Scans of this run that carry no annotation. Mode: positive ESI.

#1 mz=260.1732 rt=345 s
strong (>30%): 147.0761 175.0612 186.0619 188.0699 245.1828 246.1755
medium (5-30%): 132.0477 146.0608 159.0716 176.0629 200.0707 202.7664 258.1790

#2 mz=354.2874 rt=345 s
strong (>30%): 159.0688 172.0773 352.2613
medium (5-30%): 145.0535 160.0781 168.0787 173.0850 184.0766 186.0934 187.0896 204.1119 283.1720 284.2026

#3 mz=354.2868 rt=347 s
strong (>30%): 159.0688 172.0778 352.2686
medium (5-30%): 97.0967 160.0733 185.0811 186.0929 198.0922 199.0952 200.0707 201.1089 228.1279 270.1854 352.7533

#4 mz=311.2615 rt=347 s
strong (>30%): 152.1389 172.0936 173.0733 174.0557 175.0663 179.1463 184.0852 186.0582 188.0702 200.0707 213.0870 272.2043 296.3371 309.3307
medium (5-30%): 273.2006

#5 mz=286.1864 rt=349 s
strong (>30%): 175.0642 186.0560 188.0712
medium (5-30%): 119.0678 146.0608 155.0696 167.0720 173.1320 176.0682 184.0852 196.0789 198.0922 201.1036 202.0887 214.0870 284.1596 284.3387
weak (<5%): 159.0716 172.0804 174.0509 189.0826

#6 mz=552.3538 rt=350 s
strong (>30%): 211.1293 357.1901 409.2919
medium (5-30%): 97.1030 100.0073 123.1217 135.1196 153.1324 155.0220 163.1490 169.0469 171.1386 181.1601 185.1765 187.0616 196.0878 199.1692 219.0172 229.1439 244.0698 263.1080 266.1564 270.1901 273.1440 295.1589 299.9195 301.1473 305.1300 340.1271 354.3314 358.1811 385.2159 401.2498 410.2918 425.2832 427.2572

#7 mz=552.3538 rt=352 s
strong (>30%): 211.1339 239.1608 357.1925 409.2964
medium (5-30%): 109.1033 123.1146 153.1232 154.1265 171.1333 187.0611 198.0921 199.1675 227.1276 229.1687 243.3036 252.7288 263.1182 268.1983 282.1859 286.1773 287.6946 314.1245 329.1323 351.1111 354.3432 385.2279 410.2755 437.2086 439.2501 443.2802 471.3834 535.3218 550.2385 550.6382

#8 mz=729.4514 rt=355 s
strong (>30%): 315.1061 437.3288 438.3204
medium (5-30%): 168.0456 169.0468 183.0661 199.1701 215.1761 239.1612 307.1105 316.1211 317.9659 333.1078 334.2516 362.1122 363.1796 364.1771 367.2365 379.7141 385.2172 386.2502 386.9018 400.9561 419.2370 420.2376 439.3303 446.6550 519.2524 531.2806 532.2720 565.2308 583.3721 584.4085 585.3796 685.4128 699.2318

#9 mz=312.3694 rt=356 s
strong (>30%): 146.0608 158.0603 175.0662 176.0628 186.0552 188.0710 260.0565 273.2426 296.3317
medium (5-30%): 174.0557 269.1177 272.2006

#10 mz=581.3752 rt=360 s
strong (>30%): 211.1323 239.1728 269.2225 385.2135 409.1793 411.2343 435.3083
medium (5-30%): 173.0818 198.0923 265.1791 270.1960 287.2302 296.2099 312.1961 313.0977 341.2921 357.1967 358.1934 371.1191 386.2129 407.2604 413.2248 436.3025 537.3970

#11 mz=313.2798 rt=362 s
strong (>30%): 133.0530 146.0684 146.1223 160.0377 175.0625 186.0601 188.0723 196.0698 202.0969 204.1391 226.0860 296.3318

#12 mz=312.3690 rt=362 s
strong (>30%): 312.3651
medium (5-30%): 123.1217 174.0542 175.0704 184.0938 186.0534 188.0705 189.0737 202.0861 253.1139 268.2091 270.2166 296.3316 310.2280
weak (<5%): 146.0607 154.0790 155.0695 310.3290

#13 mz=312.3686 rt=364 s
strong (>30%): 312.3661
medium (5-30%): 174.0557 175.0645 185.0897 188.0731 193.1446
weak (<5%): 98.9710 120.0435 145.0534 172.0768 186.0577 198.0922 200.0797 202.0681 218.1409 223.0731 242.1319 254.1596 270.2063 272.2006 296.3318 297.3420

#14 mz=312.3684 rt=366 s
strong (>30%): 312.3662
medium (5-30%): 72.0817 118.0614 124.1208 147.0669 174.0555 175.0617 186.0595 188.0742 217.0970
weak (<5%): 189.0824 198.1010 201.0725 266.2393 272.1794 296.3315

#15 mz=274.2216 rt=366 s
strong (>30%): 274.2176
medium (5-30%): 97.1029 148.1091 154.0710 159.0634 160.0779 172.0767 175.0661 178.0594 215.9996 230.1538 231.1508 243.1787 244.1805 258.1901 259.1957 260.1938 272.2014
weak (<5%): 147.0870 161.0875 186.1151 216.1516 232.1695 246.1752

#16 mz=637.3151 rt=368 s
strong (>30%): 337.0234 393.0912 525.1793 581.2405 582.2419
medium (5-30%): 83.0518 98.9834 105.0340 149.1267 175.0657 181.1561 183.1691 189.1697 222.9391 237.0013 239.0466 260.9817 265.2620 282.2816 287.1859 322.2070 338.0332 395.0990 416.2607 449.1493 469.1154 470.1160 526.1818 528.1706 581.0065

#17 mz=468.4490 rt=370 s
strong (>30%): 368.3487
medium (5-30%): 81.0630 149.1270 196.0787 279.1744 308.2663 311.2956 312.1955 312.2930 328.3255 369.3683 398.1783
weak (<5%): 157.0760 368.1843

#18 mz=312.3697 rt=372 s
strong (>30%): 175.0613 188.0759 223.0539 296.3406
medium (5-30%): 186.0534 189.0737 214.0835 222.0840 256.1958 310.2616

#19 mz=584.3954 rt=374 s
strong (>30%): 172.0767 211.1374 231.1897 239.1723 240.1621 272.2110 286.1937 287.1931 313.0860 326.0865 366.3452 382.3640 383.1995 385.2234 439.2486 440.2390 452.2397 495.3015 509.3006 547.3416 563.3833 565.3821 566.3859 581.8071 582.3672
medium (5-30%): 288.2029 301.2785 369.3525 380.2854 395.1951 437.3223

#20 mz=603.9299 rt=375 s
strong (>30%): 125.1384 133.0750 156.1349 159.0876 176.0204 188.1108 229.1589 255.1460 284.1701 286.1937 309.1959 421.2310 428.2455 523.2906

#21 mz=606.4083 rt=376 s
strong (>30%): 92.9897 144.0802 149.0261 175.1001 205.1240 227.1279 319.2517 356.3140 377.2220 380.1740 393.0824 407.1996 598.6551 603.4170
medium (5-30%): 277.1763 286.1725 312.2974 380.3232 408.1914

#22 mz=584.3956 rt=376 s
strong (>30%): 584.3879
medium (5-30%): 81.0632 89.0616 116.9836 144.0802 239.1576 286.1815 385.2213 386.2299 437.3297 439.2281
weak (<5%): 177.1217 184.0853 187.0578 239.0869 259.1838 268.1463 271.1876 294.1962 299.2136 311.3070 313.0932 314.2152 324.2364 329.1326 342.1521 357.1873 369.3652 438.3352 448.2733 453.2292 499.3532 533.4149 565.3597 566.3740 582.3922

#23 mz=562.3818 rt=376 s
strong (>30%): 163.1501 181.1600 562.3734
medium (5-30%): 71.0842 83.0862 95.0850 111.1001 164.1602 199.1676 200.1790 209.1880 210.2033 327.2274 330.1973 336.2942 540.6081 552.1395 559.3942 560.4174
weak (<5%): 107.0852 121.1074 125.0958 177.1217 182.1619 192.1804 227.1911 289.1887 332.1111 333.1922 399.1971 417.3422 436.2367 443.2940 444.3280

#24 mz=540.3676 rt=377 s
strong (>30%): 540.3625
medium (5-30%): 89.0555 126.0672 133.0899 211.0913 242.1817 273.1164 286.1833 289.1671 334.8930 367.2656 430.4252 436.7027 481.2744 499.3532 538.3430

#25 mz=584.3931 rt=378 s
strong (>30%): 144.0801 239.1643 286.1850 368.3489 385.2134 437.3206 438.3258
medium (5-30%): 102.0960 166.0848 177.1131 183.1696 197.0797 203.1023 211.1468 257.1047 288.2030 296.2001 298.1559 300.1955 312.3310 313.1087 313.3230 314.2150 316.2180 329.3289 367.2488 378.9692 408.3284 411.2057 421.2639 450.0156 450.3401 481.2740 561.9322 563.3534 568.2656

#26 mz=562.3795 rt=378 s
strong (>30%): 115.0749 163.1454 181.1612 182.1790 200.1699 357.2408 499.8372
medium (5-30%): 97.1030 121.1003 122.1054 123.1288 125.1028 133.0824 153.1232 164.1554 191.1743 199.1791 209.1872 221.0784 227.2046 271.1920 272.1691 274.1812 293.2020 300.0851 303.1735 377.2465 427.3098 428.2986 443.2938 485.3427 490.4200 508.2657 516.3301 529.3740 559.4313

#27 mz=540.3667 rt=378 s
strong (>30%): 540.3595
medium (5-30%): 174.0557 211.0819 268.1670 286.1763 538.4499
weak (<5%): 89.0615 177.1102 186.0622 199.0958 230.1153 245.1265 258.1380 260.1696 287.1544 333.1687 339.3282 394.3595 424.3242 485.3376 538.3427

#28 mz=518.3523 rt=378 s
strong (>30%): 133.0898 144.0766 188.1022 246.1954 289.1669 313.0974 479.2626 481.2601 515.3623

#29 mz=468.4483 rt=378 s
strong (>30%): 311.2938 368.3532
medium (5-30%): 67.0535 122.0984 183.9036 243.0750 258.1585 288.2030 312.2972 313.3177 328.3309 344.3129 369.3507 400.2162 409.2563 451.4364 465.3280 468.4469
weak (<5%): 368.8318

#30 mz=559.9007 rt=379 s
strong (>30%): 163.1494 181.1595 199.1670 200.1699
medium (5-30%): 71.0734 87.0460 89.0615 129.0980 134.0917 153.1311 164.1478 172.0768 176.0713 182.1621 217.1817 244.1794 252.9923 270.1651 274.2023 276.1689 285.2566 292.1116 331.1878 333.1865 377.2217 398.3185 440.2259 478.2585 480.2538 489.3196 518.3668 519.4778 529.3520 543.3975 556.4459 557.4236

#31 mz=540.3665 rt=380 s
strong (>30%): 131.0678 133.0895 153.0835 166.0927 177.1185 258.1580 261.1880 273.1368 283.2358 287.1430 295.1036 302.0974 309.2292 400.2665 411.3083 499.3377 537.8390
medium (5-30%): 175.0996 270.1848 271.1495 274.2123 286.1718 332.3077 406.2695 440.2786 492.8357 538.3347

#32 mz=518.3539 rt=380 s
strong (>30%): 80.0504 144.0722 180.0799 274.0751 311.1937 485.3508 500.2781 508.2792 515.3696 516.3984

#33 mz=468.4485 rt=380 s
strong (>30%): 311.2958 368.3533
medium (5-30%): 84.0628 85.0651 102.0894 135.1119 161.1278 171.1246 175.0659 221.1159 233.0733 242.1017 258.1580 260.1692 284.2665 289.0038 311.1600 312.2966 314.1805 328.3177 329.3230 338.1544 353.1079 369.3576 370.3583 394.3657 411.2437 452.7095 461.8550 468.4432

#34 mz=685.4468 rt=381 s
strong (>30%): 93.0694 144.0952 247.2361 276.1578 349.1784 412.1878 486.2358 608.3930 638.3083 683.6439

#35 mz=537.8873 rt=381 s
strong (>30%): 97.1028 170.0923 177.1127 250.1813 251.0794 260.1692 268.1665 270.1953 286.1718 300.1618 303.1508 355.2431 377.2525 378.2120 391.2890 441.3224 481.3291 498.2700 522.4009

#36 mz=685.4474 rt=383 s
strong (>30%): 197.0436 221.1875 299.1578 301.2119 350.3228 353.2877 440.1985 496.2803 532.1926 573.1830 599.8864 615.2355 663.5456

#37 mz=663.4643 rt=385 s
strong (>30%): 383.1361 439.2040 495.2644 496.2822 551.3330 552.3375 607.3958
medium (5-30%): 83.0841 109.0967 249.0641 251.0598 267.1244 275.7773 294.2071 301.0133 301.2235 327.0764 328.0926 331.1824 384.1585 407.2915 410.3402 440.2107 441.2029 460.9661 474.3081 497.2521 519.7831 523.4807 545.7626 547.3123 553.3414 569.3907 608.4031 660.6275 661.3322

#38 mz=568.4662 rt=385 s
strong (>30%): 294.0607 311.2931 368.3546
medium (5-30%): 94.0684 123.1135 258.1381 266.0887 269.1641 275.1214 286.1832 288.1923 295.0670 312.3001 313.3119 328.3181 330.3362 338.0497 355.3400 369.3561 394.3619 423.3008
weak (<5%): 102.0960 269.0341 314.2207 320.1975 327.2157 329.3291 355.2318 370.3580 386.0123 395.3729 498.4703 501.3633 523.2619

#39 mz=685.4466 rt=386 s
strong (>30%): 685.4378
medium (5-30%): 356.9760 401.2499
weak (<5%): 98.0664 123.0652 168.0043 215.1295 260.1698 286.1887 295.2576 301.2200 307.1486 308.1324 313.2217 315.1876 327.2293 369.1937 384.1642 431.2851 439.3306 466.0985 496.2529 536.3631 552.3491 608.5045 647.3920 667.6415 682.4294 683.4868

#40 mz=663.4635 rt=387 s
strong (>30%): 439.2015 495.2646 551.3292 552.3348 607.3931
medium (5-30%): 147.1258 251.0447 275.0369 301.0314 304.9965 307.1224 314.2603 327.0836 333.9930 334.9980 383.1434 407.2704 417.3551 440.1969 496.2643 519.3618 553.3488 579.8108 608.4020 646.4194 660.3388
weak (<5%): 148.1326 287.9976 289.0024 301.2235 308.1324 384.1423 463.3504 479.4443 523.4764 623.3897

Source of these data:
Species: Pseudomonas aeruginosa
Mass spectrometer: microTOF LC
Study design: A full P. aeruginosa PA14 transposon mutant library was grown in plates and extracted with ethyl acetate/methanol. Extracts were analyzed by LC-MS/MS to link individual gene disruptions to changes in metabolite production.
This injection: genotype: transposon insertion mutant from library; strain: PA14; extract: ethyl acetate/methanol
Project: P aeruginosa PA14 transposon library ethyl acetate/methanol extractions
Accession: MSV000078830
